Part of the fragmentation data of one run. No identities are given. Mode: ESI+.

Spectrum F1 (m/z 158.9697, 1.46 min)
46.068 [0.08]; 97.965 [0.04]
97.994 [0.41]; 98.993 [0.13]
106.964 [0.06]; 106.999 [0.79]
107.999 [0.18]; 108.875 [0.05]
109.001 [0.07]; 113.966 [0.05]
116.005 [1.00]; 116.976 [0.11]
117.005 [0.09]; 117.936 [0.06]
117.958 [0.05]; 118.002 [0.06]
122.985 [0.05]; 124.003 [0.05]
125.009 [0.12]; 125.117 [0.05]
129.956 [0.05]; 133.972 [0.06]
134.976 [0.06]; 137.001 [0.28]
138.014 [0.05]; 141.955 [0.10]
143.980 [0.06]; 146.007 [0.54]
147.007 [0.14]; 157.122 [0.07]

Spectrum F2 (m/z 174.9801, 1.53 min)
97.994 [0.53]; 98.989 [0.07]
99.992 [0.07]; 100.075 [0.07]
107.000 [0.98]; 107.878 [0.07]
107.999 [0.16]; 108.908 [0.09]
109.001 [0.09]; 116.004 [0.94]
117.001 [0.07]; 118.001 [0.09]
119.922 [0.07]; 125.009 [0.21]
128.021 [0.07]; 128.953 [0.08]
134.977 [0.08]; 136.922 [0.09]
137.000 [0.42]; 137.999 [0.16]
145.018 [0.09]; 146.006 [1.00]
147.004 [0.23]; 148.009 [0.07]
152.952 [0.09]; 156.970 [0.07]
158.001 [0.13]; 158.113 [0.07]
158.968 [0.07]; 159.124 [0.08]
167.938 [0.09]

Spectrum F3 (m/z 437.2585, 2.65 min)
116.067 [0.50]; 123.042 [0.57]
139.039 [0.84]; 139.072 [0.51]
140.021 [0.54]; 162.018 [0.50]
163.045 [0.53]; 175.074 [0.61]
188.047 [0.47]; 205.049 [0.50]
207.097 [0.53]; 222.087 [0.53]
263.085 [1.00]; 281.106 [0.60]
289.139 [0.60]; 292.138 [0.53]
295.998 [0.47]; 301.169 [0.48]
307.116 [0.47]; 310.029 [0.49]
311.903 [0.47]; 312.149 [0.50]
312.933 [0.47]; 324.138 [0.51]
330.105 [0.49]; 336.177 [0.53]
343.389 [0.52]; 358.063 [0.50]
359.175 [0.48]; 397.127 [0.48]
399.041 [0.49]; 401.242 [0.60]
421.191 [0.49]; 422.192 [0.62]
432.289 [0.52]; 435.176 [0.78]

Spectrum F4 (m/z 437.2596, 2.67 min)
137.089 [0.46]; 161.097 [0.42]
170.991 [0.39]; 173.063 [0.46]
175.106 [0.44]; 181.105 [0.40]
207.066 [0.46]; 221.075 [0.79]
225.017 [0.43]; 251.082 [0.40]
252.741 [0.38]; 263.091 [0.46]
265.086 [0.42]; 265.112 [0.38]
273.114 [0.38]; 275.033 [0.39]
275.079 [0.43]; 279.081 [0.41]
282.693 [0.50]; 296.696 [0.38]
303.165 [0.46]; 305.092 [0.40]
313.095 [0.40]; 318.062 [0.39]
328.134 [0.56]; 329.029 [0.47]
335.108 [1.00]; 346.411 [0.38]
359.292 [0.43]; 389.142 [0.59]
391.130 [0.61]; 393.149 [0.57]
420.175 [0.38]; 421.146 [0.39]
435.163 [0.99]; 435.200 [0.45]

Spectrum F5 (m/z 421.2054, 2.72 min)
109.063 [0.19]; 127.148 [0.19]
146.020 [0.18]; 182.078 [0.17]
191.066 [0.24]; 205.088 [0.23]
219.096 [0.17]; 229.035 [0.17]
234.125 [0.17]; 239.093 [0.20]
248.099 [0.17]; 250.068 [0.17]
253.051 [0.21]; 265.122 [0.20]
275.142 [0.18]; 277.107 [0.20]
278.161 [0.18]; 284.066 [0.17]
289.106 [0.18]; 303.113 [0.21]
304.122 [0.23]; 305.157 [0.18]
317.131 [0.21]; 345.135 [0.39]
346.097 [0.18]; 359.135 [0.19]
361.146 [0.25]; 375.142 [0.19]
376.138 [0.19]; 377.154 [0.22]
383.147 [0.17]; 389.166 [0.18]
403.170 [0.33]; 404.186 [0.20]
405.189 [0.39]; 419.167 [1.00]

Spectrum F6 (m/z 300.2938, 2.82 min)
70.022 [0.32]; 121.102 [0.42]
123.114 [0.34]; 140.142 [0.96]
147.037 [0.33]; 154.078 [0.36]
161.061 [0.33]; 165.993 [0.33]
176.086 [0.34]; 180.086 [0.35]
182.016 [0.35]; 191.126 [0.37]
197.036 [0.38]; 198.960 [0.37]
205.084 [0.55]; 208.109 [0.38]
219.073 [0.32]; 219.108 [0.33]
221.047 [0.63]; 221.076 [0.73]
223.097 [0.44]; 228.075 [0.35]
235.119 [0.34]; 238.137 [0.33]
239.058 [1.00]; 239.094 [0.41]
240.060 [0.37]; 243.026 [0.32]
244.214 [0.34]; 246.035 [0.34]
249.110 [0.37]; 274.924 [0.42]
287.116 [0.33]

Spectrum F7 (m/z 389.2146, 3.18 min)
109.063 [0.33]; 137.072 [0.37]
158.153 [0.31]; 166.052 [0.30]
167.069 [0.30]; 169.099 [0.30]
190.100 [0.32]; 191.066 [0.31]
201.127 [0.30]; 204.112 [0.36]
207.073 [0.30]; 214.122 [0.33]
218.088 [0.30]; 219.107 [0.40]
231.098 [0.52]; 236.102 [0.30]
243.101 [0.33]; 265.102 [0.48]
275.195 [0.33]; 283.132 [0.43]
285.149 [0.43]; 286.149 [0.33]
287.157 [0.43]; 291.118 [0.40]
299.083 [0.34]; 303.121 [0.38]
327.187 [0.52]; 328.195 [0.52]
329.129 [0.33]; 341.131 [0.41]
343.156 [0.74]; 344.153 [0.41]
371.182 [0.72]; 373.194 [0.37]
387.175 [1.00]; 387.212 [0.72]

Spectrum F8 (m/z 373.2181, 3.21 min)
102.043 [0.15]; 131.093 [0.16]
139.041 [0.19]; 140.075 [0.15]
151.008 [0.27]; 163.035 [0.16]
163.111 [0.23]; 173.126 [0.18]
180.136 [0.27]; 188.068 [0.15]
189.088 [0.15]; 191.070 [0.42]
193.129 [0.16]; 201.047 [0.16]
204.007 [0.19]; 214.121 [0.23]
217.080 [0.15]; 218.057 [0.18]
229.122 [0.21]; 231.099 [0.20]
235.152 [0.15]; 239.043 [0.16]
255.208 [0.15]; 261.113 [0.16]
269.096 [0.16]; 277.066 [0.16]
289.115 [0.17]; 293.186 [0.15]
297.169 [0.18]; 312.124 [0.16]
328.097 [0.16]; 333.166 [0.16]
337.221 [0.17]; 353.168 [0.21]
355.184 [0.33]; 371.180 [1.00]

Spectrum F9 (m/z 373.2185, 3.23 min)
147.079 [0.20]; 157.096 [0.21]
165.086 [0.15]; 180.112 [0.17]
180.135 [0.26]; 182.019 [0.16]
184.127 [0.17]; 191.067 [0.41]
197.098 [0.17]; 199.082 [0.16]
203.100 [0.34]; 214.117 [0.41]
219.132 [0.23]; 220.104 [0.19]
229.120 [0.21]; 231.097 [0.24]
243.131 [0.31]; 255.090 [0.28]
262.110 [0.18]; 267.135 [0.18]
271.129 [0.23]; 275.123 [0.18]
283.204 [0.20]; 285.151 [0.25]
286.152 [0.33]; 290.107 [0.16]
295.152 [0.19]; 318.153 [0.17]
327.156 [0.33]; 336.892 [0.16]
346.685 [0.15]; 355.268 [0.20]
370.297 [0.18]; 371.131 [0.23]
371.180 [1.00]; 371.246 [0.27]

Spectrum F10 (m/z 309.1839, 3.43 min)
113.061 [1.00]; 121.100 [0.47]
123.981 [0.51]; 125.094 [0.44]
129.059 [0.56]; 131.086 [0.81]
144.818 [0.59]; 149.090 [0.58]
152.971 [0.54]; 163.078 [0.56]
164.111 [0.54]; 169.013 [0.62]
169.094 [0.50]; 171.118 [0.43]
179.072 [0.50]; 180.112 [0.69]
181.128 [0.46]; 187.144 [0.50]
191.107 [0.49]; 195.025 [0.51]
197.047 [0.68]; 200.157 [0.53]
215.143 [0.53]; 230.956 [0.44]
231.129 [0.43]; 233.151 [0.52]
251.060 [0.43]; 255.914 [0.46]
261.187 [0.48]; 275.125 [0.43]
289.184 [0.61]; 290.040 [0.61]
291.203 [0.51]; 293.169 [0.52]
307.095 [0.59]; 307.180 [0.93]

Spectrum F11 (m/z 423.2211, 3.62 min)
109.105 [0.36]; 131.084 [0.47]
147.083 [0.34]; 155.085 [0.34]
167.035 [0.33]; 173.095 [0.35]
191.065 [0.80]; 193.085 [0.35]
205.093 [0.37]; 211.054 [0.34]
211.097 [0.38]; 237.076 [0.33]
243.023 [0.34]; 246.127 [0.33]
253.022 [0.39]; 261.049 [0.35]
262.156 [0.34]; 286.143 [0.38]
291.097 [0.44]; 293.187 [0.39]
299.156 [0.36]; 301.131 [0.34]
302.120 [0.34]; 327.222 [0.35]
335.109 [0.54]; 335.353 [0.34]
346.208 [0.34]; 352.135 [0.55]
380.340 [0.38]; 384.188 [0.34]
394.186 [0.37]; 403.829 [0.34]
406.225 [0.35]; 420.236 [0.34]
421.209 [0.43]; 421.256 [1.00]

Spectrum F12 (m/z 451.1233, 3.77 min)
151.072 [0.36]; 187.112 [0.33]
213.039 [0.40]; 219.062 [0.31]
231.055 [0.30]; 243.213 [0.34]
255.058 [0.34]; 255.139 [0.30]
278.152 [0.30]; 292.929 [0.28]
294.129 [0.28]; 295.129 [0.29]
317.729 [0.30]; 322.171 [0.50]
333.171 [0.40]; 344.120 [0.30]
345.163 [0.31]; 350.163 [0.33]
351.175 [0.36]; 356.163 [0.32]
363.175 [0.57]; 364.179 [0.31]
371.383 [0.28]; 372.183 [0.35]
373.167 [0.34]; 373.225 [0.31]
374.173 [0.56]; 399.121 [0.31]
407.159 [0.48]; 411.149 [0.29]
416.222 [0.35]; 417.222 [0.70]
420.147 [0.30]; 432.154 [0.29]
449.168 [0.31]; 449.251 [1.00]

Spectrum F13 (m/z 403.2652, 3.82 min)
90.114 [0.17]; 103.980 [0.17]
114.016 [0.22]; 123.035 [0.18]
165.054 [0.17]; 170.035 [0.17]
177.042 [0.16]; 189.086 [0.17]
191.066 [0.19]; 191.088 [0.28]
195.067 [0.20]; 195.145 [0.16]
199.995 [0.16]; 205.084 [0.31]
206.091 [0.17]; 219.102 [0.18]
228.076 [0.21]; 233.116 [0.19]
234.120 [0.17]; 239.094 [0.30]
247.116 [0.21]; 263.076 [0.17]
280.120 [0.18]; 290.149 [0.18]
293.242 [0.18]; 297.064 [0.17]
317.135 [0.27]; 319.107 [0.17]
323.265 [0.21]; 332.663 [0.19]
359.217 [0.20]; 373.176 [0.19]
389.170 [0.21]; 389.221 [0.20]
401.195 [0.28]; 401.228 [1.00]

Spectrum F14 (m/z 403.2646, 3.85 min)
121.096 [0.38]; 123.042 [0.40]
147.016 [0.53]; 147.047 [0.44]
158.993 [0.37]; 167.057 [0.45]
168.043 [0.44]; 173.014 [0.41]
177.026 [0.44]; 181.014 [0.78]
191.036 [0.41]; 217.122 [0.43]
219.961 [0.41]; 231.176 [0.37]
237.087 [0.54]; 239.091 [0.49]
240.067 [0.39]; 240.876 [0.37]
243.117 [0.37]; 260.102 [0.37]
269.087 [0.40]; 271.164 [0.38]
275.157 [0.37]; 276.131 [0.40]
281.194 [0.38]; 301.148 [0.38]
306.059 [0.37]; 318.138 [0.43]
321.147 [0.40]; 351.991 [0.37]
356.658 [0.48]; 357.150 [0.38]
361.114 [0.42]; 363.041 [0.37]
369.117 [0.37]; 401.228 [1.00]

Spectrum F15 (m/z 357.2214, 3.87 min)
90.942 [0.10]; 99.049 [0.10]
107.055 [0.09]; 117.067 [0.09]
143.086 [0.13]; 145.099 [0.11]
148.053 [0.10]; 162.977 [0.10]
163.130 [0.09]; 180.079 [0.09]
195.118 [0.14]; 199.059 [0.09]
216.747 [0.11]; 225.075 [0.09]
227.059 [0.10]; 249.249 [0.13]
259.131 [0.17]; 279.095 [0.16]
279.209 [0.09]; 297.068 [0.11]
297.150 [0.11]; 298.050 [0.09]
299.946 [0.10]; 300.112 [0.10]
301.119 [0.13]; 306.157 [0.10]
314.137 [0.09]; 317.861 [0.11]
321.176 [0.11]; 324.097 [0.12]
335.650 [0.10]; 337.063 [0.10]
341.212 [0.11]; 344.092 [0.10]
348.699 [0.12]; 355.187 [1.00]

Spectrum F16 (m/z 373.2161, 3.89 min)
135.077 [0.09]; 152.053 [0.09]
169.978 [0.09]; 187.110 [0.12]
188.076 [0.16]; 189.045 [0.09]
190.095 [0.12]; 191.067 [0.30]
193.095 [0.09]; 205.084 [0.09]
206.093 [0.13]; 220.150 [0.09]
228.025 [0.09]; 228.153 [0.09]
229.118 [0.19]; 244.111 [0.09]
245.079 [0.22]; 246.121 [0.16]
247.091 [0.18]; 248.103 [0.14]
269.153 [0.10]; 270.159 [0.09]
271.170 [0.12]; 275.055 [0.09]
277.214 [0.14]; 285.108 [0.11]
287.123 [0.18]; 288.134 [0.10]
299.206 [0.09]; 313.957 [0.09]
325.136 [0.16]; 325.219 [0.11]
355.188 [0.33]; 357.202 [0.16]
371.191 [0.40]; 371.220 [1.00]

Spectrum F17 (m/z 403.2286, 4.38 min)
118.039 [0.06]; 146.084 [0.07]
155.148 [0.06]; 163.068 [0.10]
165.050 [0.12]; 176.082 [0.06]
177.087 [0.09]; 180.080 [0.09]
191.092 [0.06]; 193.080 [0.10]
203.066 [0.07]; 203.099 [0.11]
204.118 [0.06]; 205.083 [1.00]
206.084 [0.11]; 233.110 [0.09]
236.079 [0.07]; 245.114 [0.50]
247.152 [0.06]; 259.077 [0.06]
262.941 [0.07]; 280.064 [0.06]
285.148 [0.09]; 293.214 [0.10]
299.162 [0.16]; 301.171 [0.06]
315.150 [0.07]; 323.097 [0.06]
323.230 [0.06]; 328.168 [0.06]
346.165 [0.11]; 354.988 [0.07]
357.168 [0.18]; 358.169 [0.19]
369.203 [0.08]; 401.234 [0.26]

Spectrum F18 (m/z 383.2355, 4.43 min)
94.086 [0.61]; 95.054 [0.61]
139.107 [0.62]; 143.939 [0.69]
145.022 [0.75]; 147.066 [0.89]
156.086 [0.62]; 158.004 [0.92]
159.079 [0.64]; 167.070 [0.61]
190.976 [0.64]; 195.101 [0.80]
200.043 [0.67]; 205.083 [0.77]
206.088 [0.83]; 208.090 [0.86]
237.104 [0.83]; 242.093 [0.88]
245.116 [0.81]; 249.042 [0.59]
267.134 [1.00]; 279.175 [0.69]
279.924 [0.69]; 282.206 [0.73]
285.172 [0.69]; 295.158 [0.59]
298.146 [0.62]; 301.140 [0.73]
303.177 [0.72]; 307.192 [0.69]
311.167 [0.61]; 315.183 [0.72]
327.195 [0.61]; 339.192 [0.69]
343.107 [0.59]; 381.201 [0.61]

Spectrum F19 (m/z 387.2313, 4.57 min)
126.887 [0.11]; 130.926 [0.11]
149.026 [0.11]; 159.888 [0.11]
165.049 [0.28]; 166.053 [0.19]
179.066 [0.11]; 185.089 [0.17]
190.094 [0.15]; 193.131 [0.11]
203.104 [0.13]; 220.101 [0.11]
226.129 [0.13]; 227.103 [0.15]
228.151 [0.13]; 242.098 [0.11]
242.166 [0.14]; 243.129 [0.12]
245.118 [0.19]; 249.921 [0.12]
255.026 [0.12]; 260.140 [0.19]
261.109 [0.16]; 262.108 [0.12]
267.137 [0.27]; 268.134 [0.22]
283.098 [0.16]; 301.139 [0.29]
309.209 [0.14]; 339.161 [0.17]
341.174 [0.17]; 367.656 [0.12]
370.206 [0.14]; 385.200 [1.00]
385.232 [0.87]; 385.270 [0.14]

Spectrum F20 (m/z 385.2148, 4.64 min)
153.052 [0.25]; 156.998 [0.20]
159.072 [0.15]; 164.076 [0.19]
165.052 [0.23]; 173.102 [0.17]
179.072 [0.15]; 205.086 [0.28]
209.077 [0.16]; 220.107 [0.15]
221.049 [0.17]; 226.132 [0.23]
227.063 [0.15]; 229.118 [0.19]
245.095 [0.18]; 261.109 [0.45]
264.218 [0.16]; 267.136 [0.36]
272.078 [0.16]; 283.096 [0.16]
285.137 [0.16]; 297.140 [0.23]
298.153 [0.35]; 301.142 [0.23]
307.225 [0.16]; 309.204 [0.59]
311.860 [0.16]; 324.983 [0.17]
339.156 [1.00]; 341.169 [0.25]
365.215 [0.16]; 367.178 [0.15]
370.244 [0.15]; 382.209 [0.19]
383.177 [0.24]; 383.214 [0.98]

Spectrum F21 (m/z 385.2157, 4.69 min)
106.079 [0.18]; 131.085 [0.11]
141.143 [0.11]; 153.054 [0.11]
165.055 [0.11]; 179.039 [0.10]
179.063 [0.10]; 192.075 [0.12]
193.964 [0.10]; 194.130 [0.11]
205.081 [0.26]; 212.115 [0.11]
217.085 [0.10]; 244.105 [0.16]
246.112 [0.18]; 259.149 [0.11]
260.134 [0.18]; 261.107 [0.14]
266.208 [0.11]; 267.131 [0.11]
298.152 [0.22]; 301.140 [0.32]
307.155 [0.20]; 307.184 [0.11]
309.205 [1.00]; 310.204 [0.20]
325.214 [0.11]; 326.170 [0.10]
339.156 [0.46]; 340.174 [0.10]
367.138 [0.12]; 370.221 [0.10]
380.899 [0.10]; 383.139 [0.11]
383.219 [0.75]; 383.271 [0.13]

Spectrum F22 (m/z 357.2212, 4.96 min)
149.058 [0.08]; 150.064 [0.04]
159.078 [0.03]; 163.073 [0.07]
174.100 [0.04]; 176.077 [0.04]
189.089 [0.04]; 190.096 [0.08]
193.080 [0.03]; 203.102 [0.03]
204.104 [0.02]; 216.113 [0.04]
227.143 [0.02]; 229.120 [0.52]
230.122 [0.05]; 231.128 [0.03]
233.115 [0.06]; 241.117 [0.03]
243.130 [0.03]; 247.130 [0.03]
261.111 [0.05]; 269.152 [0.07]
270.159 [1.00]; 271.163 [0.22]
272.158 [0.03]; 277.131 [0.03]
287.158 [0.06]; 299.157 [0.03]
311.160 [0.37]; 312.167 [0.09]
313.164 [0.03]; 325.204 [0.02]
339.162 [0.05]; 339.191 [0.07]
340.197 [0.03]; 355.158 [0.03]

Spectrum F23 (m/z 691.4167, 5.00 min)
156.977 [0.09]; 165.036 [0.09]
201.083 [0.08]; 216.109 [0.10]
229.116 [0.09]; 233.050 [0.08]
251.201 [0.12]; 271.158 [0.15]
285.120 [0.09]; 304.131 [0.11]
309.127 [0.09]; 310.774 [0.08]
329.110 [0.12]; 333.136 [0.12]
339.167 [0.28]; 339.212 [0.09]
355.189 [0.15]; 356.165 [0.20]
357.147 [0.15]; 357.204 [1.00]
358.149 [0.08]; 358.206 [0.28]
359.143 [0.16]; 359.217 [0.14]
366.119 [0.09]; 369.160 [0.10]
372.133 [0.09]; 373.173 [0.15]
374.178 [0.09]; 375.187 [0.13]
377.153 [0.09]; 379.186 [0.26]
380.183 [0.15]; 393.215 [0.09]
492.137 [0.10]; 621.345 [0.11]

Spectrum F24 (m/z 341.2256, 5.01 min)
75.081 [0.06]; 98.976 [0.05]
105.063 [0.06]; 107.049 [0.07]
119.088 [0.06]; 131.084 [0.07]
137.062 [0.07]; 149.096 [0.06]
172.120 [0.07]; 173.827 [0.05]
185.091 [0.06]; 185.123 [0.05]
193.077 [0.06]; 199.151 [0.06]
201.151 [0.06]; 215.180 [0.06]
231.107 [0.08]; 239.137 [0.06]
241.068 [0.06]; 255.146 [0.07]
261.166 [0.06]; 263.206 [0.07]
266.116 [0.06]; 272.066 [0.07]
297.230 [0.06]; 299.202 [0.07]
301.219 [0.12]; 307.150 [0.08]
310.767 [0.09]; 314.013 [0.06]
321.146 [0.06]; 322.172 [0.07]
323.198 [0.42]; 333.183 [0.06]
339.101 [0.06]; 339.193 [1.00]

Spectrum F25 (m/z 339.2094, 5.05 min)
117.099 [0.10]; 121.097 [0.11]
133.098 [0.20]; 135.114 [0.10]
139.117 [0.12]; 147.081 [0.10]
159.076 [0.11]; 159.109 [0.11]
173.132 [0.10]; 181.100 [0.18]
182.184 [0.10]; 192.093 [0.10]
223.155 [0.12]; 229.076 [0.13]
229.124 [0.11]; 235.099 [0.11]
241.190 [0.10]; 253.133 [0.11]
260.157 [0.10]; 265.172 [0.10]
283.207 [0.23]; 298.123 [0.12]
299.135 [0.10]; 301.138 [0.27]
301.216 [0.21]; 302.222 [0.14]
304.138 [0.12]; 304.725 [0.10]
306.920 [0.10]; 315.128 [0.12]
317.236 [0.12]; 321.212 [0.11]
323.197 [1.00]; 337.107 [0.18]
337.147 [0.15]; 337.226 [0.13]

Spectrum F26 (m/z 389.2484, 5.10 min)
105.030 [0.09]; 143.083 [0.08]
149.021 [0.15]; 149.054 [0.10]
165.075 [0.09]; 179.033 [0.08]
181.065 [0.09]; 199.225 [0.09]
213.119 [0.08]; 213.993 [0.09]
223.093 [0.16]; 226.091 [0.11]
229.120 [0.13]; 236.021 [0.10]
241.138 [0.10]; 242.164 [0.08]
245.112 [0.12]; 246.120 [0.10]
259.131 [0.20]; 260.136 [0.13]
281.184 [0.09]; 299.193 [0.09]
301.140 [1.00]; 302.149 [0.28]
307.195 [0.08]; 309.205 [0.25]
325.100 [0.08]; 342.193 [0.08]
343.180 [0.10]; 355.862 [0.11]
370.174 [0.08]; 371.215 [0.13]
371.262 [0.13]; 373.176 [0.09]
387.215 [0.22]; 387.251 [0.12]

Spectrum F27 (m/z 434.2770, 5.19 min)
162.140 [0.49]; 187.072 [0.50]
188.050 [0.49]; 194.948 [0.46]
196.047 [0.52]; 203.097 [0.44]
232.072 [0.42]; 235.074 [0.49]
253.175 [0.48]; 267.069 [0.78]
268.083 [0.55]; 271.143 [0.67]
275.098 [0.75]; 277.177 [0.43]
307.094 [0.72]; 309.193 [0.49]
314.097 [0.50]; 347.128 [0.48]
350.894 [0.50]; 351.203 [0.46]
355.159 [0.54]; 356.162 [0.58]
357.199 [1.00]; 357.240 [0.76]
358.202 [0.55]; 361.882 [0.44]
367.197 [0.44]; 373.165 [0.74]
387.155 [0.43]; 399.216 [0.48]
401.236 [0.43]; 411.145 [0.49]
414.120 [0.46]; 431.242 [0.49]
431.754 [0.52]; 432.247 [0.83]

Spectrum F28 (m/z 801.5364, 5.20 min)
161.125 [0.43]; 162.104 [0.46]
180.070 [0.61]; 220.105 [0.43]
247.066 [0.40]; 271.177 [0.51]
289.154 [0.42]; 304.036 [0.46]
307.069 [0.47]; 354.166 [0.44]
359.089 [0.52]; 363.224 [1.00]
381.094 [0.59]; 381.238 [0.43]
387.218 [0.49]; 399.204 [0.42]
407.180 [0.47]; 417.219 [0.46]
418.236 [0.44]; 441.144 [0.51]
461.248 [0.50]; 461.290 [0.46]
464.173 [0.48]; 464.271 [0.47]
491.284 [0.52]; 552.313 [0.42]
603.587 [0.46]; 609.272 [0.52]
624.374 [0.44]; 662.121 [0.57]
671.349 [0.44]; 755.354 [0.50]
758.278 [0.43]; 760.356 [0.42]
794.370 [0.49]; 797.047 [0.51]

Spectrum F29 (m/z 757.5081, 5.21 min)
187.112 [0.21]; 188.151 [0.19]
190.094 [0.23]; 199.792 [0.19]
207.063 [0.23]; 227.103 [0.20]
229.084 [0.19]; 230.127 [0.20]
276.091 [0.19]; 279.171 [0.24]
281.118 [0.24]; 333.070 [0.23]
341.203 [0.24]; 353.242 [0.22]
357.199 [1.00]; 363.213 [0.90]
364.220 [0.36]; 371.178 [0.31]
373.230 [0.21]; 376.174 [0.21]
385.180 [0.19]; 396.244 [0.20]
401.239 [0.19]; 408.180 [0.19]
415.244 [0.31]; 417.223 [0.72]
418.222 [0.33]; 419.270 [0.19]
421.210 [0.21]; 423.216 [0.22]
427.278 [0.25]; 437.205 [0.20]
441.150 [0.19]; 453.262 [0.19]
559.218 [0.20]; 570.179 [0.19]

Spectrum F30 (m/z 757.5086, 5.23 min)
149.051 [0.25]; 199.073 [0.27]
215.106 [0.26]; 224.132 [0.22]
227.111 [0.27]; 230.127 [0.22]
231.103 [0.22]; 263.179 [0.24]
271.129 [0.26]; 288.041 [0.28]
308.902 [0.22]; 328.859 [0.23]
357.204 [0.74]; 363.217 [0.68]
364.220 [0.43]; 365.221 [0.27]
371.178 [0.42]; 381.207 [0.25]
385.266 [0.23]; 387.229 [0.21]
393.164 [0.26]; 393.235 [0.30]
397.152 [0.26]; 403.214 [0.23]
405.263 [0.25]; 415.240 [0.38]
417.221 [1.00]; 418.223 [0.43]
419.280 [0.39]; 421.210 [0.22]
423.195 [0.23]; 427.282 [0.30]
441.148 [0.25]; 441.298 [0.21]
694.226 [0.30]; 711.668 [0.25]

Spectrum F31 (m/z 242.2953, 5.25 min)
95.083 [0.46]; 99.045 [0.47]
109.102 [0.44]; 124.839 [0.44]
129.069 [0.85]; 136.052 [0.65]
139.032 [0.59]; 143.085 [0.46]
148.081 [0.52]; 151.072 [0.51]
155.046 [0.56]; 156.046 [0.42]
157.057 [0.52]; 162.974 [1.00]
163.050 [0.48]; 165.090 [0.41]
169.050 [0.39]; 170.032 [0.48]
171.072 [0.63]; 176.891 [0.48]
181.043 [0.45]; 181.164 [0.59]
187.091 [0.59]; 188.099 [0.57]
189.086 [0.48]; 192.085 [0.46]
199.086 [0.58]; 199.149 [0.61]
205.101 [0.47]; 206.100 [0.58]
212.119 [0.42]; 213.053 [0.46]
213.152 [0.61]; 229.042 [0.57]
234.111 [0.52]; 239.155 [0.49]

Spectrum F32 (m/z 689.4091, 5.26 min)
121.028 [0.04]; 129.074 [0.05]
139.109 [0.04]; 145.108 [0.05]
163.086 [0.05]; 180.073 [0.04]
190.096 [0.14]; 207.094 [0.06]
208.047 [0.05]; 211.097 [0.05]
227.034 [0.04]; 229.120 [0.04]
230.127 [0.12]; 231.099 [0.07]
234.193 [0.04]; 254.291 [0.05]
271.131 [0.39]; 272.135 [0.08]
275.095 [0.10]; 287.093 [0.05]
293.110 [0.09]; 311.161 [0.06]
312.153 [0.04]; 329.174 [0.07]
339.193 [0.29]; 339.235 [0.05]
340.193 [0.05]; 355.153 [0.09]
356.166 [0.07]; 357.149 [0.08]
357.203 [1.00]; 358.207 [0.23]
373.168 [0.05]; 565.267 [0.04]
592.318 [0.05]; 624.290 [0.04]

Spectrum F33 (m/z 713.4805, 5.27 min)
168.090 [0.17]; 171.035 [0.15]
173.017 [0.18]; 193.082 [0.17]
238.079 [0.15]; 259.131 [0.17]
278.195 [0.16]; 287.108 [0.23]
287.143 [0.17]; 293.113 [0.17]
299.160 [0.21]; 300.076 [0.17]
300.939 [0.19]; 306.139 [0.17]
333.128 [0.17]; 347.211 [0.17]
349.293 [0.19]; 361.171 [0.40]
362.174 [0.19]; 363.208 [0.15]
364.061 [0.15]; 364.222 [0.22]
371.223 [0.21]; 379.184 [1.00]
379.235 [0.21]; 380.195 [0.28]
381.198 [0.15]; 385.200 [0.16]
422.983 [0.16]; 507.201 [0.18]
546.679 [0.18]; 549.250 [0.20]
613.341 [0.17]; 645.868 [0.19]
696.195 [0.16]; 709.505 [0.17]

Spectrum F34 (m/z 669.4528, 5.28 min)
147.982 [0.27]; 173.101 [0.26]
179.110 [0.23]; 193.082 [0.21]
211.069 [0.22]; 213.083 [0.24]
225.114 [0.23]; 228.061 [0.25]
233.007 [0.27]; 242.286 [0.25]
247.092 [0.19]; 247.122 [0.22]
261.101 [0.25]; 271.123 [0.33]
286.086 [0.19]; 303.138 [0.21]
319.153 [0.19]; 330.236 [0.25]
331.188 [0.24]; 333.202 [0.28]
335.186 [0.27]; 337.197 [0.22]
337.234 [0.34]; 339.196 [0.57]
355.160 [0.47]; 357.206 [1.00]
358.208 [0.40]; 363.219 [0.21]
371.119 [0.22]; 372.167 [0.23]
377.158 [0.22]; 544.958 [0.19]
549.268 [0.20]; 593.278 [0.51]
660.832 [0.20]; 665.244 [0.28]

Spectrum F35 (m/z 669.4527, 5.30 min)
128.153 [0.41]; 174.008 [0.40]
179.065 [0.47]; 223.172 [0.38]
235.068 [0.42]; 242.280 [0.46]
245.116 [0.44]; 253.093 [0.41]
259.118 [0.41]; 272.135 [0.51]
273.141 [0.37]; 277.181 [0.38]
315.199 [0.45]; 317.218 [0.37]
324.129 [0.39]; 327.156 [0.47]
333.197 [0.37]; 337.176 [0.63]
337.247 [0.44]; 339.192 [0.67]
355.164 [1.00]; 356.170 [0.38]
357.207 [0.58]; 358.242 [0.70]
368.881 [0.47]; 373.169 [0.83]
379.074 [0.42]; 385.990 [0.52]
387.395 [0.40]; 391.180 [0.58]
462.739 [0.38]; 494.271 [0.37]
593.272 [0.54]; 652.417 [0.37]
653.310 [0.37]; 658.916 [0.38]

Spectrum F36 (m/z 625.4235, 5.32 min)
129.070 [0.30]; 167.072 [0.23]
190.100 [0.50]; 195.109 [0.25]
211.099 [0.25]; 221.131 [0.23]
224.961 [0.26]; 230.127 [0.23]
243.284 [0.23]; 273.150 [0.24]
276.108 [0.23]; 283.109 [0.24]
291.188 [0.31]; 293.232 [0.23]
299.203 [0.31]; 301.063 [0.25]
307.136 [0.25]; 309.211 [0.24]
313.283 [0.30]; 319.210 [0.30]
326.145 [0.23]; 331.105 [0.24]
339.189 [0.29]; 341.213 [0.36]
343.184 [0.23]; 349.200 [0.27]
356.184 [0.24]; 357.205 [0.80]
358.205 [0.61]; 371.100 [0.24]
385.218 [0.29]; 403.207 [0.27]
442.252 [0.26]; 464.748 [0.27]
500.167 [0.24]; 623.302 [1.00]

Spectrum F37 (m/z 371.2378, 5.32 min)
132.999 [0.41]; 149.035 [0.40]
163.013 [0.61]; 167.827 [0.49]
175.151 [0.47]; 194.010 [0.43]
195.033 [0.43]; 197.047 [0.56]
213.042 [0.50]; 219.123 [0.40]
227.060 [0.43]; 232.215 [0.54]
235.065 [0.41]; 246.061 [0.45]
253.074 [0.52]; 258.059 [0.64]
259.124 [0.73]; 267.064 [0.41]
267.168 [0.40]; 268.256 [0.40]
270.009 [0.53]; 271.092 [0.74]
275.092 [0.41]; 293.208 [1.00]
295.243 [0.50]; 297.346 [0.53]
310.300 [0.52]; 311.198 [0.60]
315.135 [0.56]; 317.212 [0.46]
327.188 [0.41]; 341.202 [0.91]
349.672 [0.41]; 353.284 [0.50]
369.199 [0.71]; 369.335 [0.46]

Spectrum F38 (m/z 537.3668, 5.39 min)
107.046 [0.54]; 121.068 [0.60]
121.101 [0.78]; 159.116 [0.53]
169.092 [0.52]; 171.111 [0.59]
173.038 [0.62]; 187.145 [0.61]
198.033 [0.52]; 199.098 [1.00]
210.058 [0.72]; 212.035 [0.62]
217.066 [0.61]; 219.132 [0.52]
221.157 [0.54]; 229.111 [0.53]
261.185 [0.59]; 263.128 [0.55]
285.178 [0.53]; 331.177 [0.59]
355.148 [0.53]; 355.201 [0.56]
359.176 [0.54]; 363.151 [0.55]
371.234 [0.56]; 395.150 [0.59]
401.225 [0.54]; 433.177 [0.55]
441.964 [0.60]; 448.657 [0.52]
468.768 [0.54]; 495.302 [0.55]
496.822 [0.58]; 499.246 [0.52]
535.335 [0.75]; 535.786 [0.54]

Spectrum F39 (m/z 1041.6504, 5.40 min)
179.033 [0.08]; 209.049 [0.08]
213.042 [0.16]; 214.048 [0.11]
217.053 [0.09]; 227.057 [0.07]
231.057 [0.13]; 235.066 [0.11]
246.055 [0.09]; 253.073 [0.16]
275.094 [0.12]; 303.128 [0.08]
355.158 [0.90]; 356.158 [0.31]
359.142 [0.08]; 361.173 [0.08]
371.161 [0.17]; 372.168 [0.07]
373.166 [1.00]; 374.172 [0.34]
375.165 [0.09]; 379.184 [0.13]
391.133 [0.08]; 392.144 [0.07]
402.131 [0.07]; 431.169 [0.07]
499.242 [0.07]; 511.236 [0.13]
551.261 [0.19]; 569.276 [0.08]
671.358 [0.09]; 689.379 [0.09]
690.377 [0.12]; 705.390 [0.12]
708.366 [0.07]; 713.398 [0.10]

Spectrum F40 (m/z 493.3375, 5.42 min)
46.026 [0.45]; 94.075 [0.38]
116.922 [0.39]; 131.087 [0.42]
131.998 [0.36]; 146.112 [0.49]
155.072 [0.39]; 191.039 [0.37]
194.085 [0.43]; 200.100 [1.00]
207.141 [0.36]; 208.110 [0.48]
215.176 [0.43]; 225.156 [0.43]
231.115 [0.44]; 232.091 [0.39]
245.150 [0.39]; 247.208 [0.39]
272.151 [0.39]; 294.136 [0.42]
304.068 [0.36]; 306.160 [0.51]
317.223 [0.39]; 319.217 [0.36]
353.254 [0.44]; 355.161 [0.68]
358.675 [0.55]; 370.143 [0.38]
373.169 [0.65]; 377.247 [0.39]
385.177 [0.43]; 416.672 [0.44]
421.215 [0.66]; 443.140 [0.40]
449.150 [0.39]; 451.143 [0.55]

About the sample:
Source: Cyanobacteria
MS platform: maXis
Preparation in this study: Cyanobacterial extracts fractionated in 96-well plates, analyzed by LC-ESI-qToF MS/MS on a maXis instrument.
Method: LC-ESI-qToF MS/MS, maXis
Dataset: Cyanobacteria
Accession: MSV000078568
